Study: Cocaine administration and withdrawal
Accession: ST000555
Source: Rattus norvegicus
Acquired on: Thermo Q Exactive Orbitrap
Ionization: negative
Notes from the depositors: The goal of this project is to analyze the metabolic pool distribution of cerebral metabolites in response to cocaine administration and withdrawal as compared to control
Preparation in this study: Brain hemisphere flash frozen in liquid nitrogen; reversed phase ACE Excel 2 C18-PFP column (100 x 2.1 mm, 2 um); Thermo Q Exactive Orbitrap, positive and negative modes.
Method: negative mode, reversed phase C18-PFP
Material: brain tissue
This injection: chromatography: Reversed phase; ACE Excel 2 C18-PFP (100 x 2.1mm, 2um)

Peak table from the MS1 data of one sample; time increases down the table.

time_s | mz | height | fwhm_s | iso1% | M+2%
343 | 980.2 | 2.2e4 | 5 | - | -
343 | 795.9 | 2.0e4 | 3 | - | -
343 | 628.3 | 1.6e4 | 4 | - | -
343 | 543.5 | 1.4e4 | 3 | - | -
343 | 335.4 | 1.4e4 | 2 | - | -
343 | 629.5 | 1.4e4 | 2 | - | -
343 | 539.6 | 1.3e4 | 7 | - | -
343 | 500.3 | 1.2e4 | 2 | - | -
343 | 809.0 | 9.1e3 | 2 | - | -
343 | 597.9 | 8.6e3 | 3 | - | -
343 | 898.9 | 8.0e3 | 9 | - | -
343 | 968.0 | 7.2e3 | 6 | - | -
343 | 111.0 | 6.3e3 | 4 | - | -
343 | 946.6 | 6.3e3 | 3 | - | -
344 | 544.1 | 2.0e4 | 2 | - | -
344 | 603.6 | 1.8e4 | 4 | - | -
344 | 837.3 | 1.7e4 | 3 | 64 | -
344 | 251.3 | 1.0e4 | 9 | - | -
344 | 583.6 | 3.2e4 | 3 | - | -
344 | 869.5 | 3.0e4 | 4 | - | -
344 | 575.7 | 2.2e4 | 3 | 43 | -
344 | 694.8 | 1.8e4 | 4 | - | -
344 | 899.6 | 1.3e4 | 8 | - | -
344 | 664.3 | 1.2e4 | 2 | - | -
344 | 371.1 | 1.1e4 | 5 | - | -
344 | 711.6 | 1.0e4 | 3 | - | -
344 | 482.5 | 9.6e3 | 2 | - | -
344 | 853.3 | 9.3e3 | 12 | - | -
344 | 667.0 | 8.8e3 | 3 | - | -
344 | 599.2 | 7.6e3 | 2 | - | -
344 | 498.8 | 7.1e3 | 3 | - | -
344 | 505.3 | 5.7e3 | 3 | - | -
344 | 587.7 | 5.7e3 | 3 | - | -
345 | 667.5 | 1.6e4 | 6 | - | -
345 | 710.6 | 1.4e4 | 3 | - | -
345 | 616.9 | 9.6e3 | 3 | - | -
345 | 763.7 | 9.5e3 | 2 | - | -
345 | 398.3 | 9.1e3 | 7 | - | -
345 | 300.3 | 8.9e3 | 5 | - | -
345 | 691.6 | 8.5e3 | 4 | - | -
345 | 652.3 | 8.4e3 | 5 | - | -
345 | 641.5 | 7.6e3 | 5 | - | -
345 | 709.6 | 6.8e3 | 3 | - | -
345 | 197.2 | 6.4e3 | 4 | - | -
345 | 964.5 | 2.1e4 | 2 | - | -
345 | 496.4 | 1.7e4 | 2 | 50 | -
345 | 730.8 | 1.5e4 | 2 | - | -
345 | 324.7 | 1.2e4 | 4 | - | -
345 | 534.8 | 1.2e4 | 6 | - | -
345 | 609.3 | 1.0e4 | 2 | - | -
345 | 233.2 | 9.1e3 | 2 | - | -
345 | 936.0 | 6.1e3 | 3 | - | -
345 | 351.3 | 2.5e4 | 3 | - | -
345 | 421.4 | 1.9e4 | 5 | - | -
345 | 891.3 | 1.8e4 | 3 | - | -
345 | 647.7 | 1.7e4 | 13 | - | -
345 | 940.4 | 1.6e4 | 5 | 74 | -
345 | 394.0 | 1.2e4 | 3 | - | -
345 | 608.4 | 1.2e4 | 2 | - | -
345 | 788.5 | 8.9e3 | 8 | - | -
345 | 911.3 | 8.6e3 | 2 | - | -
345 | 825.4 | 8.6e3 | 3 | - | -
345 | 435.2 | 8.5e3 | 1 | - | -
345 | 991.2 | 8.4e3 | 3 | - | -
345 | 801.5 | 8.1e3 | 3 | - | -
345 | 144.9 | 8.0e3 | 8 | - | -
345 | 328.4 | 7.7e3 | 4 | - | -
345 | 596.5 | 6.2e3 | 4 | - | -
345 | 522.7 | 6.2e3 | 3 | - | -
346 | 929.2 | 3.2e4 | 6 | - | -
346 | 903.9 | 2.7e4 | 5 | - | -
346 | 977.1 | 2.1e4 | 3 | - | -
346 | 501.4 | 1.9e4 | 5 | - | -
346 | 536.6 | 1.9e4 | 7 | - | -
346 | 951.5 | 1.7e4 | 3 | - | -
346 | 700.6 | 1.4e4 | 12 | - | -
346 | 797.5 | 1.2e4 | 3 | 47 | -
346 | 709.1 | 1.0e4 | 2 | - | -
346 | 602.2 | 9.7e3 | 4 | - | -
346 | 809.3 | 9.5e3 | 4 | - | -
346 | 578.6 | 9.4e3 | 8 | - | -
346 | 828.7 | 9.3e3 | 3 | - | -
346 | 950.6 | 8.6e3 | 4 | - | -
346 | 748.6 | 8.3e3 | 13 | - | -
346 | 780.4 | 8.0e3 | 3 | 76 | -
346 | 366.5 | 7.7e3 | 3 | - | -
346 | 642.8 | 7.3e3 | 3 | - | -
346 | 746.6 | 6.9e3 | 6 | - | -
346 | 664.9 | 6.9e3 | 5 | - | -
346 | 387.3 | 5.8e3 | 10 | - | -
346 | 930.6 | 3.6e4 | 5 | - | -
346 | 651.3 | 3.0e4 | 4 | - | -
346 | 316.3 | 2.9e4 | 3 | - | -
346 | 323.4 | 1.7e4 | 4 | - | -
346 | 416.2 | 1.6e4 | 3 | - | -
346 | 643.6 | 1.6e4 | 5 | - | -
346 | 537.7 | 1.4e4 | 3 | - | -
346 | 770.4 | 1.1e4 | 4 | - | -
346 | 879.3 | 1.0e4 | 6 | - | -
346 | 975.0 | 1.0e4 | 3 | - | -
346 | 853.9 | 8.2e3 | 3 | - | -
346 | 625.6 | 7.9e3 | 3 | - | -
346 | 568.7 | 6.3e3 | 3 | - | -
346 | 767.7 | 6.0e3 | 9 | - | -
346 | 494.7 | 6.0e3 | 8 | - | -
347 | 535.5 | 3.1e4 | 5 | - | -
347 | 239.3 | 2.9e4 | 2 | - | -
347 | 659.4 | 2.4e4 | 4 | - | -
347 | 954.4 | 2.4e4 | 2 | - | -
347 | 637.0 | 1.7e4 | 4 | - | -
347 | 943.7 | 1.5e4 | 4 | 53 | -
347 | 374.5 | 1.3e4 | 4 | - | -
347 | 492.5 | 1.1e4 | 3 | - | -
347 | 768.6 | 1.1e4 | 3 | - | -
347 | 783.4 | 1.1e4 | 6 | - | -
347 | 842.0 | 1.0e4 | 10 | - | -
347 | 650.5 | 1.0e4 | 3 | - | -
347 | 373.5 | 9.3e3 | 10 | - | -
347 | 437.3 | 9.0e3 | 8 | - | -
347 | 441.4 | 8.2e3 | 3 | - | -
347 | 672.4 | 7.8e3 | 3 | - | -
347 | 476.4 | 7.7e3 | 6 | - | -
347 | 524.3 | 7.4e3 | 6 | - | -
347 | 422.3 | 6.6e3 | 6 | - | -
347 | 706.6 | 6.4e3 | 3 | - | -
347 | 809.9 | 6.1e3 | 6 | - | -
347 | 321.3 | 6.0e3 | 5 | - | -
347 | 406.4 | 3.3e4 | 4 | - | -
347 | 314.2 | 3.2e4 | 5 | - | -
347 | 718.6 | 3.1e4 | 13 | - | -
347 | 677.5 | 1.9e4 | 12 | - | -
347 | 868.0 | 1.8e4 | 7 | - | -
347 | 656.2 | 1.8e4 | 3 | - | -
347 | 680.5 | 1.7e4 | 2 | - | -
347 | 584.2 | 8.9e3 | 3 | - | -
347 | 670.8 | 8.5e3 | 3 | - | -
347 | 856.2 | 8.3e3 | 3 | - | -
347 | 970.2 | 7.7e3 | 5 | - | -
347 | 361.4 | 7.4e3 | 5 | - | -
347 | 665.7 | 7.4e3 | 15 | - | -
347 | 424.5 | 7.4e3 | 3 | - | -
347 | 666.7 | 7.3e3 | 5 | - | -
347 | 972.9 | 7.3e3 | 4 | - | -
347 | 502.5 | 6.6e3 | 10 | - | -
348 | 685.6 | 3.8e4 | 7 | - | -
348 | 877.4 | 3.4e4 | 3 | - | -
348 | 889.9 | 2.5e4 | 4 | - | -
348 | 305.3 | 2.2e4 | 5 | - | -
348 | 867.6 | 1.9e4 | 5 | - | -
348 | 840.3 | 1.8e4 | 4 | - | -
348 | 561.5 | 1.4e4 | 3 | - | -
348 | 965.7 | 1.1e4 | 4 | - | -
348 | 609.0 | 1.0e4 | 3 | - | -
348 | 293.2 | 9.5e3 | 17 | - | -
348 | 679.6 | 8.7e3 | 3 | - | -
348 | 854.6 | 7.8e3 | 3 | - | -
348 | 837.0 | 7.7e3 | 5 | - | -
348 | 613.2 | 7.1e3 | 4 | - | -
348 | 982.2 | 5.6e3 | 4 | - | -
348 | 819.5 | 3.3e4 | 6 | - | -
348 | 550.6 | 2.9e4 | 10 | - | -
348 | 701.5 | 2.3e4 | 4 | - | -
348 | 954.9 | 2.1e4 | 4 | - | -
348 | 928.7 | 2.0e4 | 7 | - | -
348 | 518.5 | 1.9e4 | 9 | - | -
348 | 635.7 | 1.8e4 | 8 | - | -
348 | 865.3 | 1.8e4 | 2 | - | -
348 | 823.5 | 1.6e4 | 3 | - | -
348 | 915.2 | 1.5e4 | 5 | - | -
348 | 917.6 | 1.4e4 | 4 | 90 | -
348 | 727.6 | 1.4e4 | 10 | - | -
348 | 668.9 | 1.3e4 | 4 | - | -
348 | 910.0 | 1.2e4 | 3 | - | -
348 | 925.1 | 1.1e4 | 7 | - | -
348 | 786.7 | 1.1e4 | 5 | - | -
348 | 775.5 | 1.0e4 | 2 | 53 | -
348 | 620.2 | 9.7e3 | 5 | - | -
348 | 829.2 | 9.5e3 | 3 | - | -
348 | 356.3 | 8.8e3 | 4 | - | -
348 | 501.5 | 8.1e3 | 3 | - | -
348 | 411.5 | 7.3e3 | 6 | - | -
348 | 381.3 | 6.3e3 | 8 | - | -
348 | 595.4 | 1.4e4 | 2 | - | -
348 | 649.3 | 1.3e4 | 4 | - | -
348 | 636.7 | 1.3e4 | 4 | - | -
348 | 974.2 | 8.5e3 | 14 | - | -
348 | 695.4 | 8.3e3 | 8 | - | -
348 | 888.7 | 7.6e3 | 3 | - | -
348 | 852.8 | 7.6e3 | 3 | - | -
349 | 383.1 | 3.0e4 | 4 | 38 | 18
349 | 91.0 | 2.6e4 | 6 | - | -
349 | 273.2 | 2.6e4 | 2 | - | -
349 | 826.0 | 2.3e4 | 3 | - | -
349 | 370.6 | 1.9e4 | 4 | - | -
349 | 892.5 | 1.9e4 | 4 | - | -
349 | 443.4 | 1.7e4 | 4 | - | -
349 | 659.1 | 1.7e4 | 3 | - | -
349 | 607.9 | 1.5e4 | 5 | - | -
349 | 399.1 | 1.5e4 | 3 | - | -
349 | 397.0 | 1.3e4 | 2 | - | -
349 | 703.0 | 1.2e4 | 5 | - | -
349 | 475.5 | 1.2e4 | 16 | - | -
349 | 655.2 | 1.2e4 | 5 | - | -
349 | 787.9 | 1.1e4 | 3 | - | -
349 | 765.5 | 9.8e3 | 8 | - | -
349 | 794.0 | 8.7e3 | 3 | 55 | -
349 | 999.7 | 8.4e3 | 4 | - | -
349 | 599.6 | 8.4e3 | 6 | - | -
349 | 800.5 | 8.0e3 | 10 | - | -
349 | 729.7 | 6.1e3 | 6 | - | -
349 | 447.5 | 3.8e4 | 12 | 28 | -
349 | 875.6 | 3.0e4 | 11 | - | -
349 | 392.6 | 2.0e4 | 4 | - | -
349 | 782.5 | 1.6e4 | 4 | - | -
349 | 906.1 | 1.4e4 | 9 | 69 | -
349 | 349.7 | 1.3e4 | 2 | - | -
349 | 556.1 | 1.1e4 | 2 | - | -
349 | 856.6 | 1.0e4 | 3 | - | -
349 | 439.5 | 5.6e3 | 7 | - | -
350 | 227.3 | 2.0e4 | 9 | - | -
350 | 569.9 | 1.3e4 | 2 | - | -
350 | 938.1 | 1.3e4 | 3 | - | -
350 | 957.2 | 1.2e4 | 6 | 90 | -
350 | 814.2 | 9.1e3 | 3 | 68 | -
350 | 851.6 | 8.7e3 | 7 | - | -
350 | 984.7 | 7.8e3 | 9 | - | -
350 | 692.6 | 6.7e3 | 3 | - | -
350 | 586.6 | 5.9e3 | 4 | - | -
350 | 611.1 | 5.8e3 | 3 | - | -
350 | 137.1 | 5.8e3 | 15 | - | -
350 | 752.7 | 5.7e3 | 6 | - | -
350 | 726.5 | 3.0e4 | 10 | - | -
350 | 902.7 | 2.7e4 | 9 | - | -
350 | 339.3 | 1.8e4 | 5 | - | -
350 | 551.6 | 1.3e4 | 11 | 47 | -
350 | 913.3 | 1.3e4 | 2 | - | -
350 | 677.8 | 1.3e4 | 3 | - | -
350 | 927.4 | 1.1e4 | 3 | - | -
350 | 708.2 | 9.9e3 | 3 | - | -
350 | 816.4 | 8.2e3 | 3 | - | -
350 | 549.5 | 7.8e3 | 12 | - | -
350 | 183.2 | 6.1e3 | 5 | - | -
350 | 507.6 | 6.1e3 | 8 | - | -
350 | 534.5 | 5.8e3 | 2 | - | -
351 | 951.8 | 2.5e4 | 8 | - | -
351 | 731.6 | 1.9e4 | 8 | - | -
351 | 580.7 | 1.8e4 | 2 | - | -
351 | 676.6 | 1.6e4 | 8 | - | -
351 | 341.3 | 1.5e4 | 3 | - | -
351 | 654.7 | 1.3e4 | 5 | - | -
351 | 397.4 | 1.1e4 | 3 | - | -
351 | 609.3 | 1.0e4 | 7 | - | -
351 | 724.5 | 8.7e3 | 5 | - | -
351 | 804.6 | 8.6e3 | 5 | - | -
351 | 787.5 | 7.6e3 | 15 | - | -
351 | 418.4 | 7.0e3 | 5 | - | -
351 | 579.1 | 6.7e3 | 3 | - | -
351 | 801.6 | 6.5e3 | 2 | - | -
351 | 548.5 | 6.3e3 | 16 | - | -
351 | 280.5 | 3.6e4 | 3 | - | -
351 | 930.9 | 3.3e4 | 10 | - | -
351 | 902.2 | 2.2e4 | 4 | - | -
351 | 908.0 | 1.6e4 | 4 | - | -
351 | 608.4 | 1.5e4 | 5 | - | -
351 | 653.5 | 1.5e4 | 9 | - | -
351 | 668.6 | 1.5e4 | 4 | - | -
351 | 957.8 | 1.4e4 | 6 | - | -
351 | 709.5 | 1.3e4 | 3 | - | -
351 | 474.4 | 1.1e4 | 5 | - | -
351 | 554.5 | 1.0e4 | 6 | - | -
351 | 964.1 | 9.5e3 | 4 | - | -
351 | 623.4 | 9.0e3 | 5 | - | -
351 | 671.4 | 8.1e3 | 9 | - | -
351 | 501.0 | 7.6e3 | 4 | - | -
351 | 505.4 | 7.6e3 | 10 | - | -
351 | 584.4 | 7.3e3 | 3 | - | -
351 | 757.7 | 6.4e3 | 7 | - | -
351 | 988.2 | 5.7e3 | 6 | - | -
351 | 773.6 | 1.9e4 | 14 | - | -
351 | 519.5 | 1.2e4 | 7 | - | -
351 | 895.4 | 1.2e4 | 5 | - | -
351 | 592.7 | 1.2e4 | 6 | 47 | -
351 | 939.4 | 1.1e4 | 7 | - | -
351 | 918.5 | 1.0e4 | 2 | - | -
351 | 942.1 | 9.7e3 | 3 | - | -
351 | 398.4 | 7.4e3 | 4 | - | -
351 | 587.6 | 7.2e3 | 5 | - | -
351 | 948.8 | 6.6e3 | 9 | - | -
351 | 972.8 | 6.2e3 | 4 | - | -
351 | 992.1 | 6.1e3 | 3 | - | -
351 | 453.7 | 5.8e3 | 2 | - | -
352 | 904.5 | 2.3e4 | 5 | - | -
352 | 649.6 | 1.7e4 | 2 | - | -
352 | 928.3 | 1.5e4 | 4 | - | -
352 | 681.6 | 1.5e4 | 4 | - | -
352 | 926.6 | 1.4e4 | 7 | - | -
352 | 399.8 | 1.3e4 | 4 | - | -
352 | 915.6 | 1.3e4 | 10 | - | -
352 | 618.7 | 9.1e3 | 2 | - | -
352 | 728.6 | 8.5e3 | 4 | - | -
352 | 854.9 | 8.0e3 | 3 | - | -
352 | 517.5 | 3.7e4 | 29 | - | -
352 | 560.6 | 3.6e4 | 13 | - | -
352 | 634.9 | 3.2e4 | 11 | - | -
352 | 401.1 | 2.8e4 | 5 | 43 | -
352 | 326.4 | 2.7e4 | 4 | - | -
352 | 657.6 | 2.3e4 | 7 | - | -
352 | 916.6 | 1.8e4 | 2 | - | -
352 | 619.7 | 1.5e4 | 5 | - | -
352 | 900.5 | 1.0e4 | 5 | - | -
352 | 912.2 | 8.0e3 | 4 | - | -
352 | 159.0 | 5.8e3 | 7 | - | -
352 | 390.6 | 5.7e3 | 3 | - | -
352 | 746.5 | 5.6e3 | 3 | - | -
353 | 400.4 | 3.1e4 | 5 | - | -
353 | 952.2 | 2.9e4 | 4 | - | -
353 | 662.7 | 2.8e4 | 15 | - | -
353 | 719.6 | 2.0e4 | 10 | - | -
353 | 659.0 | 2.0e4 | 3 | - | -
353 | 606.1 | 1.5e4 | 11 | - | -
353 | 792.6 | 1.5e4 | 10 | - | -
353 | 354.5 | 1.1e4 | 4 | - | -
353 | 604.8 | 1.1e4 | 4 | - | -
353 | 670.8 | 1.1e4 | 6 | - | -
353 | 786.4 | 1.1e4 | 9 | - | -
353 | 945.1 | 9.7e3 | 6 | - | -
353 | 713.5 | 9.4e3 | 3 | - | -
353 | 466.6 | 7.6e3 | 5 | - | -
353 | 910.9 | 6.9e3 | 3 | - | -
353 | 974.7 | 6.9e3 | 3 | - | -
353 | 736.7 | 6.9e3 | 5 | - | -
353 | 307.3 | 6.5e3 | 5 | - | -
353 | 573.3 | 6.1e3 | 7 | - | -
353 | 826.1 | 3.2e4 | 8 | 58 | -
353 | 607.1 | 2.5e4 | 12 | - | -
353 | 637.2 | 2.2e4 | 8 | - | -
353 | 791.6 | 1.6e4 | 5 | - | -
353 | 774.6 | 1.3e4 | 12 | - | -
353 | 803.8 | 8.7e3 | 8 | - | -
353 | 805.5 | 8.6e3 | 9 | - | -
353 | 617.5 | 7.5e3 | 6 | - | -
353 | 637.9 | 6.9e3 | 3 | - | -
353 | 368.4 | 3.3e4 | 4 | 39 | -
353 | 793.1 | 2.2e4 | 5 | - | -
353 | 977.0 | 1.8e4 | 4 | - | -
353 | 904.2 | 1.7e4 | 7 | - | -
353 | 520.7 | 1.1e4 | 8 | - | -
353 | 887.4 | 1.1e4 | 2 | - | -
353 | 923.5 | 1.1e4 | 7 | - | -
353 | 648.6 | 9.0e3 | 9 | - | -
353 | 900.0 | 9.0e3 | 2 | - | -
353 | 435.5 | 9.0e3 | 5 | - | -
353 | 734.6 | 8.8e3 | 6 | - | -
353 | 664.6 | 8.1e3 | 2 | - | -
353 | 855.7 | 7.0e3 | 5 | - | -
354 | 596.3 | 3.6e4 | 3 | 23 | -
354 | 929.6 | 3.4e4 | 3 | - | -
354 | 858.4 | 3.3e4 | 12 | 80 | -
354 | 863.8 | 3.0e4 | 5 | 34 | -
354 | 863.0 | 3.0e4 | 5 | - | -
354 | 582.2 | 2.6e4 | 3 | - | -
354 | 924.4 | 1.6e4 | 11 | - | -
354 | 684.9 | 1.5e4 | 8 | - | -
354 | 382.3 | 1.5e4 | 4 | - | -
354 | 231.3 | 1.4e4 | 5 | - | -
354 | 914.4 | 1.3e4 | 5 | - | -
354 | 782.4 | 1.1e4 | 3 | - | -
354 | 920.4 | 1.1e4 | 6 | 70 | -
354 | 889.6 | 1.1e4 | 9 | - | -
354 | 357.2 | 1.0e4 | 3 | - | -
354 | 581.1 | 1.0e4 | 3 | - | -
354 | 804.5 | 9.2e3 | 5 | - | -
354 | 855.4 | 8.9e3 | 5 | - | -
354 | 251.3 | 6.7e3 | 5 | - | -
354 | 797.3 | 6.2e3 | 4 | - | -
354 | 661.6 | 2.9e4 | 9 | - | -
354 | 636.8 | 1.2e4 | 6 | - | -
354 | 654.5 | 1.1e4 | 3 | - | -
354 | 555.6 | 1.1e4 | 7 | - | -
354 | 957.3 | 1.0e4 | 3 | - | -
354 | 640.8 | 8.4e3 | 7 | - | -
354 | 932.8 | 6.7e3 | 4 | 74 | -
354 | 853.8 | 6.2e3 | 4 | - | -
354 | 981.2 | 5.6e3 | 4 | - | -
355 | 337.4 | 2.9e4 | 4 | - | -
355 | 901.9 | 2.2e4 | 6 | - | -
355 | 951.6 | 2.2e4 | 3 | - | -
355 | 433.4 | 2.1e4 | 4 | 46 | -
355 | 682.9 | 1.4e4 | 24 | - | -
355 | 669.7 | 1.1e4 | 3 | - | -
355 | 707.2 | 9.9e3 | 6 | - | -
355 | 679.9 | 8.9e3 | 4 | - | -
355 | 564.7 | 8.5e3 | 9 | - | -
355 | 949.7 | 7.1e3 | 5 | - | -
355 | 729.6 | 7.1e3 | 3 | - | -
355 | 219.2 | 6.8e3 | 8 | - | -
355 | 383.4 | 6.6e3 | 4 | - | -
355 | 639.5 | 5.9e3 | 5 | - | -
355 | 715.9 | 5.8e3 | 3 | - | -
355 | 910.3 | 1.4e4 | 6 | - | -
